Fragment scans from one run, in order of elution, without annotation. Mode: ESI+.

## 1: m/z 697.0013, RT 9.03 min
large:
117.097 693.456 693.789 694.124 694.459
small:
87.050 115.081 157.110 157.125 175.138 233.179 389.253 447.295 505.336 563.376 621.417 679.457 694.794

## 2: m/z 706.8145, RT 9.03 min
large:
89.067 99.087 115.081 117.096 133.092 144.083 151.090 157.125 175.137 177.117 233.179 349.186 393.214 639.401 649.109 653.409 667.428 703.780

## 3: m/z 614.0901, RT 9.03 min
large:
87.050 99.087 115.080 117.097 133.091 175.137 331.211 349.189 355.073 389.254 447.295 505.335 506.338 563.377 581.352 611.390 611.893 612.405

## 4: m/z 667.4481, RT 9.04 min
large:
87.051 89.067 99.084 117.096 133.092 175.137 233.175 389.252 447.261 477.308 505.333 563.368 644.762 664.098 664.433 664.771 665.083 665.416

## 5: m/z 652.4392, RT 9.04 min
large:
87.051 103.044 108.092 115.080 117.097 133.090 157.127 175.138 177.118 389.248 505.336 630.080 630.414 630.751 649.421 649.757 650.086 650.408

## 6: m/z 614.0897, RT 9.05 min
large:
87.050 115.082 117.097 133.092 175.139 313.202 331.211 349.188 355.072 389.252 407.227 447.290 505.337 563.370 581.348 611.065 611.386 611.896

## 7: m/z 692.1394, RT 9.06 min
large:
89.066 99.086 115.081 117.097 133.092 144.082 157.128 175.137 177.117 233.177 313.203 389.259 447.294 505.336 621.420 634.764 667.421 681.438

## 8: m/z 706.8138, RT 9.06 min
large:
87.050 99.087 115.081 117.097 133.091 144.083 157.127 175.137 177.118 233.178 389.251 447.297 648.770 649.106 649.435 667.432 699.435 703.792

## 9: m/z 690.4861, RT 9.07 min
large:
89.066 99.086 115.081 117.096 133.091 157.127 175.138 177.118 233.179 389.253 447.295 505.336 687.085 687.423 688.101 688.779
small:
166.095 563.377

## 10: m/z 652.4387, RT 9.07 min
large:
87.049 99.087 103.045 115.081 117.096 133.091 175.138 177.118 233.179 389.249 505.331 563.381 630.417 649.424 649.755 650.096 650.418 650.748

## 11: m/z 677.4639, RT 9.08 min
large:
81.037 87.050 89.066 99.087 115.081 117.097 133.091 157.128 175.137 177.118 233.178 405.250 447.293 505.334 623.398 653.406 674.099 674.442

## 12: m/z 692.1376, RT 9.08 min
large:
87.051 89.067 99.087 115.082 117.097 133.091 144.083 157.127 175.138 177.116 233.181 371.241 389.254 447.292 505.335 563.377 621.413 689.449

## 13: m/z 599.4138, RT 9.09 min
large:
117.097 133.091 157.128 175.137 305.163 313.203 331.209 363.201 371.240 389.252 447.292 448.294 479.284 505.337 537.324 563.379 595.368 596.381

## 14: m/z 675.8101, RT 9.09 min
large:
87.050 89.066 99.086 115.080 117.097 133.092 157.127 175.139 177.117 389.251 393.211 505.326 651.427 672.414 672.744 673.427 673.764 674.113

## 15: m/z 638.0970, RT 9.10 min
large:
87.050 103.045 115.081 117.096 157.127 175.139 363.166 371.242 389.255 447.262 447.293 505.335 563.366 634.744 635.081 635.148 635.413 636.163

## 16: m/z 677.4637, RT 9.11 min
large:
87.050 89.065 99.086 115.082 117.097 133.091 157.127 175.138 177.118 233.180 389.252 433.272 447.297 449.276 491.320 505.335 563.375 674.100

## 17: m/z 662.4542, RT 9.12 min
large:
99.086 115.081 117.097 133.090 144.082 157.127 175.138 233.178 389.252 405.253 447.294 505.334 563.383 621.433 659.431 659.698 659.754 660.439

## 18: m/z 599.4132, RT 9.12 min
large:
117.096 133.093 157.107 157.128 175.137 233.180 363.204 389.257 421.240 425.265 447.293 454.288 505.338 563.378 595.369 596.056 596.388 596.716

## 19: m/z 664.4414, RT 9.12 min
large:
664.440
small:
87.051 89.065 115.081 117.097 133.092 157.127 175.137 177.117 233.180 389.253 419.262 447.297 491.321 505.333 563.370 661.413 661.752

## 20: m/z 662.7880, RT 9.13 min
large:
87.051 89.066 99.086 115.080 117.097 133.090 157.127 175.138 177.117 233.179 389.254 447.292 505.335 563.377 637.409 659.439 659.696 659.767

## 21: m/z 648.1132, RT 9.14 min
large:
87.051 89.066 99.086 115.081 117.096 133.091 175.138 233.178 389.252 419.267 447.294 449.284 463.290 505.332 621.420 644.753 645.095 645.426

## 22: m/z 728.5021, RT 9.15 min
large:
728.501
small:
99.087 115.081 117.097 157.109 157.127 175.139 186.129 233.179 313.204 331.213 389.255 447.297 505.338 563.378 621.421 679.462 725.460

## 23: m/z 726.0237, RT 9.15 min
large:
99.087 115.081 117.097 133.092 157.128 175.138 186.130 233.179 313.204 331.214 389.253 447.297 505.336 563.377 621.421 679.463 723.146 723.481

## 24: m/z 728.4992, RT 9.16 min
large:
728.500
small:
99.086 115.080 117.097 133.092 157.112 157.125 175.139 186.129 233.180 313.203 331.212 389.254 447.293 505.337 563.377 621.420 679.460

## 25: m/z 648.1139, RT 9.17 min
large:
87.051 89.067 99.086 115.081 117.096 133.092 157.127 175.139 177.117 233.181 389.253 393.212 447.293 505.337 563.378 625.381 644.755 645.095

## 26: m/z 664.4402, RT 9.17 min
large:
664.440
small:
99.086 117.098 133.091 144.082 175.139 177.119 233.179 313.205 389.252 433.268 437.240 447.293 491.309 505.334 563.381 607.396 621.421

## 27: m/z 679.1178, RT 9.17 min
large:
679.116
small:
99.086 115.082 117.096 133.092 157.128 175.138 233.180 389.257 447.296 505.340 563.376 597.342 600.381 621.416 655.389 677.078 677.411

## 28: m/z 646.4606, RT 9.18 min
large:
99.085 115.081 117.097 133.092 157.127 175.139 233.181 389.255 447.297 505.338 563.377 621.419 643.054 643.400 643.728 644.083 644.419 644.755

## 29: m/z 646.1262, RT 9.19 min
large:
99.086 115.081 117.096 133.091 175.137 177.117 331.210 389.254 393.210 447.294 505.336 563.379 621.422 643.055 643.167 643.399 644.081 644.422

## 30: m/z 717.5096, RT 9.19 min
large:
87.051 99.087 115.081 117.096 133.091 157.127 175.138 233.179 389.254 447.296 505.339 563.380 621.418 679.456 713.811 714.144 714.463
small:
157.109

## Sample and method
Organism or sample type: Mus musculus
Mass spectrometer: impact
Study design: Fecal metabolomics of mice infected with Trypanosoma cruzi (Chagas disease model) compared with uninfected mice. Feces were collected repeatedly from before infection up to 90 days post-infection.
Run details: treatment: Trypanosoma cruzi infection (CL+Luc); method: LC-MS C18 positive ESI, maXis Impact; time: day 21 post-infection; latitude and longitude as deposited: 32.84 N, 117.26 W; material: feces; infection phase: post; extract: 50% methanol; health: Chagas disease (infected)
Keywords: Chagas, fecal, Trypanosoma cruzi
